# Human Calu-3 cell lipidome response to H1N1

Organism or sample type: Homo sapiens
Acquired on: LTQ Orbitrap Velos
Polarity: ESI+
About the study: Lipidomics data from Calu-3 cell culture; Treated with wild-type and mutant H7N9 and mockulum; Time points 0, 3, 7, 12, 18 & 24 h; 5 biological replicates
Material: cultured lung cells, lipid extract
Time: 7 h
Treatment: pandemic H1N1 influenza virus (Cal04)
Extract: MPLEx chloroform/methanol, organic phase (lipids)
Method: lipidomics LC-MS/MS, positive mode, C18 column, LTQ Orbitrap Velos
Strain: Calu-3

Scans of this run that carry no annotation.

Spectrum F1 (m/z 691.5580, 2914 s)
LARGE: [184.0733 673.6943 184.9969 186.0998]
SMALL: [679.5202 659.5654 674.5375 557.4420 513.6111 656.4930 594.5797 648.6855 574.5244 517.6921]

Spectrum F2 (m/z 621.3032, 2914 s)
LARGE: [433.1481 621.3012 223.0486 279.1106 271.2018 147.1148 215.1399 509.1776 453.1162 565.2390 244.9938 377.0863]
SMALL: [159.0783 321.0244]

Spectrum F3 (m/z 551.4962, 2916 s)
LARGE: [551.4957 95.0844 109.0998 239.2334 123.1153]
SMALL: [439.1978 97.1000 137.1307 111.1154 495.2581 151.1456 383.1361 221.2239 125.1305]

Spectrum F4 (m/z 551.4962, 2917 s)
LARGE: [239.2083 495.3134 533.5196]
SMALL: [444.2388 469.4818 491.3108 534.4923 542.4557 459.0013 511.6527 523.4553 123.0962 493.3240 221.2163]

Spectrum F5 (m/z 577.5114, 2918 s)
LARGE: [577.5107 95.0844 109.0998 97.1000]
SMALL: [123.1153 265.2488 121.0995 135.1150 239.2334 111.1155 137.1308 149.1305 247.2388 151.1460]

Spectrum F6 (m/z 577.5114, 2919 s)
LARGE: [265.2133 239.1911 321.2425]
SMALL: [503.4753 247.2509 560.4804 123.0672 221.2418 135.1036 165.1757 237.1920 559.5960 149.1419 303.2482]

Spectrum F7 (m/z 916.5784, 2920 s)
LARGE: [286.9864]
SMALL: [287.9898 184.0709]

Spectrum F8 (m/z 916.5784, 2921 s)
LARGE: [286.9733]
SMALL: [899.5609 897.6787 898.5121 287.9699 611.7025 857.5409 652.4782 712.3776 816.6771 659.9012 674.8478 470.3568 673.6309]

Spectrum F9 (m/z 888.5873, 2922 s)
LARGE: [286.8795 871.7114 629.6337 888.5789 872.7345]
SMALL: [870.6858 727.5950 785.5375 627.8289 770.6244 700.5660 802.6593 527.5668 711.6476]

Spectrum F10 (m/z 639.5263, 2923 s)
LARGE: [432.1722 433.1750 368.2016 431.1685 369.2048 353.3008 312.1394 95.0844 367.1981]
SMALL: [313.1424 311.1366 338.1909 376.1103 119.0840]

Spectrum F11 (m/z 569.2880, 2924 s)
LARGE: [457.1629 401.1013]
SMALL: [513.2249]

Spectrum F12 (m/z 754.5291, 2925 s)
LARGE: [184.0077 694.5165 693.6744 695.4548 570.4805 736.6205]
SMALL: [468.4861 567.6493 735.4803 573.6925 609.2210 696.6542 584.2742 644.5624]

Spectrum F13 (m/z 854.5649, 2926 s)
LARGE: [836.6254 837.6041 183.9770 795.6127 255.2483 794.5836]
SMALL: [767.3982 714.5298 634.5925 708.6118 538.7267 547.4158 636.4226 227.2500]

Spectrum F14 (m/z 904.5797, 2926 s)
LARGE: [184.0708 286.9865]
SMALL: [879.0053 366.1485 154.8455 705.8793 438.7350 482.9163 463.1946 414.6772 191.8038 343.6993 225.2823 632.8747]

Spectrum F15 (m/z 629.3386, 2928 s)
LARGE: [340.2870 339.3907 164.1236]
SMALL: [299.3307 364.4366 611.6602 313.3551 289.2205 259.1854 329.3359 314.2979 554.6168 322.2299 355.3455]

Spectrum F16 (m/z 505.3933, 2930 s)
LARGE: [487.5058 497.1760]
SMALL: [475.5334 372.3042 429.3866 441.5216 469.4488 459.7420 488.5317 499.2753 449.3749 355.2720 447.2943 241.1096]

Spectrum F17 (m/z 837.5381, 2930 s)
LARGE: [819.6787 652.5382 752.6125]
SMALL: [778.4991 499.2145 481.1684 184.0428 777.4131 654.7963 793.6255 795.6417 779.6312 651.5289 821.2836]

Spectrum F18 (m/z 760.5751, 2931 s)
LARGE: [575.5624 183.9972]
SMALL: [742.5848 619.5969 699.5585 702.3573]

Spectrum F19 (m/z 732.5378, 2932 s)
LARGE: [184.0757]
SMALL: [325.2180 430.5003 185.0672 339.3771 549.7397 545.5380 494.5002 609.5594]

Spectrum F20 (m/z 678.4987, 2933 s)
LARGE: [183.9821]
SMALL: [580.5589 468.5356 498.4968 392.4587 185.0378 660.4773 197.1209 434.2202 662.9000]

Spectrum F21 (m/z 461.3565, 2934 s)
LARGE: [289.1649 303.1395 141.0598 155.1435 307.2515 321.1833 99.0704]
SMALL: [288.3539 85.1212 148.9855 237.2815]

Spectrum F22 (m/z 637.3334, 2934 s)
LARGE: [637.3326 431.1689]
SMALL: [367.1985 311.1365 375.1071 337.1881 281.1265 385.2087 581.2305 184.0707 255.0744 353.1829]

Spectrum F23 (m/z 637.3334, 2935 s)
LARGE: [581.2933 431.3285]
SMALL: [375.2251 619.1542 432.2593 235.0768 324.3348]

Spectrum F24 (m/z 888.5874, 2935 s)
LARGE: [628.6700 870.9192 888.5903]
SMALL: [628.0502 830.5421 726.6309 871.8837 828.7538 870.0559 844.6237 619.6779 856.6090 546.3801 658.6482]

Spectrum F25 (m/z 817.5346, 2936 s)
LARGE: [184.0706]
SMALL: [185.0740 219.1710]

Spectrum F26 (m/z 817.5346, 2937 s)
LARGE: [799.5844 535.5262 184.0026 632.4062 757.5519 758.5432 552.6772]
SMALL: [599.2406 634.3766 797.3180 773.4810 495.3310 353.9260 746.6002]

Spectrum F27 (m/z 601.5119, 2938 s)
LARGE: [313.2693 601.5103 95.0844 109.0998 93.0687 121.0995 107.0842 123.1152]
SMALL: [135.1149 97.0999 205.1920 149.1302 239.2335 119.0841]

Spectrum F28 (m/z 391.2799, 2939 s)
LARGE: [177.0927 335.1464 265.2590 279.2331 261.2815 133.0229 317.3391 115.0958]
SMALL: [287.2862 256.9962 269.1490 148.0549]

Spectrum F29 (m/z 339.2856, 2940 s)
LARGE: [339.2847]
SMALL: [95.0844 135.1150 121.0995 97.1000 109.0998 149.1304 265.2490 111.1154 107.0842 247.2386 123.1152 93.0687 163.1459]

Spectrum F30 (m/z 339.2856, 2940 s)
LARGE: [265.2406 247.2309 135.0326]
SMALL: [121.0137 149.1702 95.1336 321.3395 163.1429 81.1135 177.1743 151.1203 165.1204 123.0958 153.1330]
